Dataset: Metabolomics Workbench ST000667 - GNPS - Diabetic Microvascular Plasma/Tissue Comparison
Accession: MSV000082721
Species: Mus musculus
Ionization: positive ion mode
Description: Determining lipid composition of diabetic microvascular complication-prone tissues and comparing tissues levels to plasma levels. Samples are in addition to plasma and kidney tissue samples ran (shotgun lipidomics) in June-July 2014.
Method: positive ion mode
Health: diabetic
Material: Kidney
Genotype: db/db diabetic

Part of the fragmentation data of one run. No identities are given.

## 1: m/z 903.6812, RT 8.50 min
Vs, >60% at m/z 903.679.
M, 5-25% at m/z 886.380	845.699	792.624	309.270	195.036	59.066	709.578	670.612.
W, <5% at m/z 843.460	253.085.

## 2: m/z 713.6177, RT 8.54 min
Vs, >60% at m/z 713.616.
M, 5-25% at m/z 59.063	645.553.
W, <5% at m/z 696.632	695.541	706.635	59.087	706.606	195.036.

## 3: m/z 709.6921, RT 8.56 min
Vs, >60% at m/z 709.690.
M, 5-25% at m/z 59.063	604.597.
W, <5% at m/z 622.612	604.615	692.583	649.514	60.069	632.538	630.622	60.062	691.597	607.519	264.263	589.504.

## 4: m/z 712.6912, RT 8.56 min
Vs, >60% at m/z 712.688.
M, 5-25% at m/z 694.667	644.606	654.603	523.478.
W, <5% at m/z 676.647	59.062	636.640	263.120	195.035	597.480	313.278.

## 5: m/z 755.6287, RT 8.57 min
Vs, >60% at m/z 755.637	670.609.
M, 5-25% at m/z 673.568	693.584	561.536	693.637	673.620	59.062	195.032	467.390	561.504	693.539.
W, <5% at m/z 614.507	575.492	482.396	693.607	624.506	561.565	116.961	738.577	679.624	635.517	59.075	468.368.

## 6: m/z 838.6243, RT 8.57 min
Vs, >60% at m/z 644.593	838.634.
M, 5-25% at m/z 779.601	217.018	820.690	655.608	653.545.
W, <5% at m/z 780.575	658.639	262.254	773.537	820.715	761.510	642.523	780.639.

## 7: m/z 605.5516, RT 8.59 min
Vs, >60% at m/z 605.545.
S, 25-60% at m/z 217.017	411.043.
M, 5-25% at m/z 264.270.
W, <5% at m/z 587.587	283.281	236.229	265.269	252.271	369.390	393.036	237.233.

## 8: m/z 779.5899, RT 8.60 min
Vs, >60% at m/z 779.593.
M, 5-25% at m/z 762.620	492.350	744.612	474.328	433.297	237.038	730.570	624.516	183.064	491.332.
W, <5% at m/z 777.047	711.550	221.041	626.519	492.340	490.329	121.103	59.061	184.070	697.635	585.570	507.456	434.293.

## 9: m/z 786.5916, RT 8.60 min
Vs, >60% at m/z 184.072.
S, 25-60% at m/z 645.625	367.316	395.354.
M, 5-25% at m/z 392.290	420.337	313.269	601.514	645.482	395.375	743.453	668.486	322.357	293.289	490.354.
W, <5% at m/z 339.282.

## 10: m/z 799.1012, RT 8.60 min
Vs, >60% at m/z 411.046.
S, 25-60% at m/z 217.018	605.070.
W, <5% at m/z 587.074	393.038.

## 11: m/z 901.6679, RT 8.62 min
Vs, >60% at m/z 253.089	901.664.
S, 25-60% at m/z 843.729	195.035.
M, 5-25% at m/z 254.092	707.679	184.074	59.063.
W, <5% at m/z 196.038	706.664.

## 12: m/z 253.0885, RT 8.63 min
Vs, >60% at m/z 195.037	116.968.
S, 25-60% at m/z 59.063.
M, 5-25% at m/z 253.089	134.979.
W, <5% at m/z 114.954	88.938	152.989.

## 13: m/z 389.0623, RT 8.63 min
Vs, >60% at m/z 195.036.
S, 25-60% at m/z 116.968.
M, 5-25% at m/z 371.055	389.066.
W, <5% at m/z 134.979	152.989.

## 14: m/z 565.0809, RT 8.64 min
Vs, >60% at m/z 371.054.
S, 25-60% at m/z 195.035.
M, 5-25% at m/z 329.009	565.082	268.948	353.051	310.999.
W, <5% at m/z 116.972.

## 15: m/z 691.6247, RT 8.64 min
Vs, >60% at m/z 369.335	674.625	370.349	674.573	671.607.
S, 25-60% at m/z 656.573	576.510	691.634.
M, 5-25% at m/z 673.581	361.277	362.278	671.669	262.266	671.575	288.245	287.242	270.233	673.616	157.110.
W, <5% at m/z 262.252	59.064.

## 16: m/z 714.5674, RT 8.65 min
Vs, >60% at m/z 714.558	575.505	441.296.
S, 25-60% at m/z 417.296.
M, 5-25% at m/z 696.606	599.483.
W, <5% at m/z 369.339.

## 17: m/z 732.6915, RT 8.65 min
Vs, >60% at m/z 732.691.
M, 5-25% at m/z 59.064	715.683	631.618	184.075.
W, <5% at m/z 714.601	262.256	730.315	418.375.

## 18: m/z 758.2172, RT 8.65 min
Vs, >60% at m/z 758.221.
M, 5-25% at m/z 281.051	503.107	429.088	341.019	415.039	355.072.
W, <5% at m/z 299.062	221.084	359.030	147.065	326.967	149.044	295.105	475.003	207.031	225.043	266.996	741.197	725.168.

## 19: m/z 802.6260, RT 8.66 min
Vs, >60% at m/z 802.614.
M, 5-25% at m/z 59.064	785.597	687.624	184.076	785.628.
W, <5% at m/z 767.537	742.487	195.060	231.213	59.074	785.529	785.615	149.130	135.116	191.182	121.103	109.101	217.196	195.032	171.119	661.586	60.066	457.353	363.223	295.129.

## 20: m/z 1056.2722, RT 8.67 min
Vs, >60% at m/z 1056.278.
M, 5-25% at m/z 371.101	355.071	445.120	429.088.
W, <5% at m/z 341.018	519.143	281.053	503.104	297.083	267.001	359.027	415.038	299.064	1052.882	285.012	223.062	373.080.

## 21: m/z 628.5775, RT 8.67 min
Vs, >60% at m/z 593.546.
S, 25-60% at m/z 313.275	355.316	327.290.
M, 5-25% at m/z 341.300	369.328	628.586	371.111	299.251	593.516	584.277	223.069	355.339	341.313.
W, <5% at m/z 175.140.

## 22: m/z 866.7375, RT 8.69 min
Vs, >60% at m/z 807.636	672.616.
S, 25-60% at m/z 683.646	671.616.
M, 5-25% at m/z 725.640	806.644	217.018	806.510	808.559	682.661.
W, <5% at m/z 670.627	808.600	806.590	439.419.

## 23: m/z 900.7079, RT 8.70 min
Vs, >60% at m/z 253.089.
S, 25-60% at m/z 195.036.
M, 5-25% at m/z 706.677	842.648	672.607.
W, <5% at m/z 671.604	59.062	116.969	683.637	807.617.

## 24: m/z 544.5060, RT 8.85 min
Vs, >60% at m/z 544.504.
S, 25-60% at m/z 273.258	272.255	217.198	290.280	149.135.
M, 5-25% at m/z 203.180	272.269	137.126	135.116	161.130	109.107	81.073	121.098	163.148	189.185	290.299	119.087	175.147.
W, <5% at m/z 255.038	231.211	205.198	123.115	387.403	83.088	177.163	165.161	95.087.

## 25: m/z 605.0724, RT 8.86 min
Vs, >60% at m/z 217.016	411.046.
M, 5-25% at m/z 605.066.
W, <5% at m/z 235.026.

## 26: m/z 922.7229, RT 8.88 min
Vs, >60% at m/z 922.721	195.036.
M, 5-25% at m/z 184.073	196.039.
W, <5% at m/z 116.969	749.544.

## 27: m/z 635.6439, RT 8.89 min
Vs, >60% at m/z 635.644.
S, 25-60% at m/z 59.063.
M, 5-25% at m/z 237.076	617.627.
W, <5% at m/z 441.246.

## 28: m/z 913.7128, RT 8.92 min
Vs, >60% at m/z 913.709	749.546.
M, 5-25% at m/z 878.737	197.083	295.116	751.563	673.646	878.702	853.596.
W, <5% at m/z 853.617	896.685	195.037	895.746	853.573	296.122	793.572	719.574	149.135.

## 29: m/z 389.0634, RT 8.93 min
Vs, >60% at m/z 195.036.
S, 25-60% at m/z 116.968.
M, 5-25% at m/z 371.055	389.065.
W, <5% at m/z 134.980	152.989.

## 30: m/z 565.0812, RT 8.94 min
Vs, >60% at m/z 371.054.
M, 5-25% at m/z 195.036	329.007	565.082.
W, <5% at m/z 310.998	353.045	116.969	252.955	268.951.

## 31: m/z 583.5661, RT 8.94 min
Vs, >60% at m/z 371.056	195.036.
S, 25-60% at m/z 389.067.
M, 5-25% at m/z 116.969	565.078	565.548	329.009.
W, <5% at m/z 134.979	565.096	565.579.

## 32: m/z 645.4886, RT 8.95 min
Vs, >60% at m/z 645.482.
M, 5-25% at m/z 197.081	264.268	627.484	435.404.
W, <5% at m/z 613.453	237.111	163.148	628.602	253.108	264.296	368.415	610.582	252.279	149.131.

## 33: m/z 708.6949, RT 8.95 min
Vs, >60% at m/z 708.695.
S, 25-60% at m/z 59.064.
M, 5-25% at m/z 632.633.
W, <5% at m/z 264.270	650.640	706.425	614.621	409.332.

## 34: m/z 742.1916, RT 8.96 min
Vs, >60% at m/z 601.512	600.518	397.355.
M, 5-25% at m/z 59.066.

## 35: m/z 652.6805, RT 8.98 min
Vs, >60% at m/z 634.639.
S, 25-60% at m/z 265.273.
M, 5-25% at m/z 264.269	616.629	266.276.
W, <5% at m/z 633.633	283.283	632.631	282.279	604.630	253.272	252.269.

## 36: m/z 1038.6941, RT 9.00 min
Vs, >60% at m/z 389.065	371.054.
S, 25-60% at m/z 195.036.
M, 5-25% at m/z 1038.693	844.672.
W, <5% at m/z 116.970.

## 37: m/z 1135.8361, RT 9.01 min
Vs, >60% at m/z 941.800.
S, 25-60% at m/z 1135.819.
M, 5-25% at m/z 184.073	994.787.
W, <5% at m/z 685.561.

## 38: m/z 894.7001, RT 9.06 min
Vs, >60% at m/z 894.700.
S, 25-60% at m/z 877.665.
M, 5-25% at m/z 197.081	859.677	836.616.
W, <5% at m/z 625.525	700.598	700.643	195.037	836.686	877.498	877.720	700.711	709.614	700.667	263.120	681.594	699.645	491.423	187.147	473.417	859.748	237.110	135.117	251.127	161.130	59.064	245.224.

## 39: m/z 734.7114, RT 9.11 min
Vs, >60% at m/z 734.710.
M, 5-25% at m/z 184.074	59.062.
W, <5% at m/z 658.646	491.406	676.642	717.726	463.371	496.329	732.354	717.584	676.675	271.242	465.314	717.628	699.692	675.647	547.451	540.548	124.999.

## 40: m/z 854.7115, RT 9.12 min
Vs, >60% at m/z 854.718.
M, 5-25% at m/z 796.560	59.064	796.632.
W, <5% at m/z 767.443	796.658	415.039	149.131	245.211	837.671	796.613	197.082.

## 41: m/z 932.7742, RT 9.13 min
Vs, >60% at m/z 874.730.
S, 25-60% at m/z 932.775.
M, 5-25% at m/z 184.073.
W, <5% at m/z 915.859.

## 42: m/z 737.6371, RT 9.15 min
Vs, >60% at m/z 737.628.
M, 5-25% at m/z 720.577	702.573	59.064	702.599	184.072	194.997	719.613.
W, <5% at m/z 185.080	178.996	543.568	450.302	432.281	180.008	677.567	450.283	210.988	677.591	432.301.

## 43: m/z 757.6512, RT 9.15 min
Vs, >60% at m/z 757.653.
M, 5-25% at m/z 604.544	740.632	59.062	675.626	604.522	184.077	457.333	699.601	603.540	195.041	722.612.
W, <5% at m/z 458.330	458.349	723.601	675.658	412.370	411.370	552.513	151.147.

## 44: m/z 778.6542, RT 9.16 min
Vs, >60% at m/z 743.623	778.656.
S, 25-60% at m/z 761.638.
M, 5-25% at m/z 237.044	491.334	473.325	743.767	760.654	743.735	547.483	720.585	760.750	221.049	731.611	479.303	255.047.
W, <5% at m/z 193.017	761.790	184.075	225.004	725.721	701.581	253.038	357.077	461.304	761.776	746.214	743.564.

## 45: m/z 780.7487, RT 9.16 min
Vs, >60% at m/z 459.346	780.750	627.532.
S, 25-60% at m/z 745.616	763.605	479.315.
M, 5-25% at m/z 647.501	184.076	287.236	778.113	474.336	627.562	745.740	203.180	341.303	493.340	269.227	59.064	721.486	239.043	597.490	745.762	119.050	480.297	599.502.
W, <5% at m/z 763.662	523.465	727.642.

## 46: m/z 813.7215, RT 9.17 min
Vs, >60% at m/z 184.073.
S, 25-60% at m/z 628.535.
M, 5-25% at m/z 796.626	795.679	524.470.
W, <5% at m/z 811.073	755.572	552.504	342.306	195.039	341.307	59.063	619.568	197.081	722.692	627.525	795.734	124.999	627.541	522.453.

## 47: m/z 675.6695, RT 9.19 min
Vs, >60% at m/z 675.668.
M, 5-25% at m/z 59.063.
W, <5% at m/z 253.086	657.644	577.517.

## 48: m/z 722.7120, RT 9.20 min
Vs, >60% at m/z 722.708.
M, 5-25% at m/z 59.063	603.533.
W, <5% at m/z 421.333	423.348	425.360	646.645	528.549	687.628	704.694	451.374	720.405	687.733	705.706	704.665	581.543	449.362	264.268	479.402	477.392	463.373	437.368	720.345	720.375	535.476	705.657.

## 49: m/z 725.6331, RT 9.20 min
Vs, >60% at m/z 725.633.
M, 5-25% at m/z 59.063	666.491	665.522.
W, <5% at m/z 362.276	666.503	361.272	707.631	643.632	364.267	361.305	195.032	287.231	197.078	133.107	482.436.

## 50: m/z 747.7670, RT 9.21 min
Vs, >60% at m/z 747.759.
M, 5-25% at m/z 712.624	730.638	606.555	59.063	424.379.
W, <5% at m/z 553.613	363.302	649.507	184.073	364.289	446.332	473.368	450.392	262.251	197.083	289.255	518.498	649.532	627.529	602.512	730.751	712.701	730.678	630.541	519.516	424.398	423.381.

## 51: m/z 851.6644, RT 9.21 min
Vs, >60% at m/z 851.665	793.594	599.497.
M, 5-25% at m/z 600.501	816.646	184.074	800.612	59.063	816.723	600.519	834.541	834.677	816.689.
W, <5% at m/z 834.646	834.755	791.619	356.067	548.344	652.522	355.061	601.496	534.460	371.108	834.457	834.718	818.621	800.658	726.352.
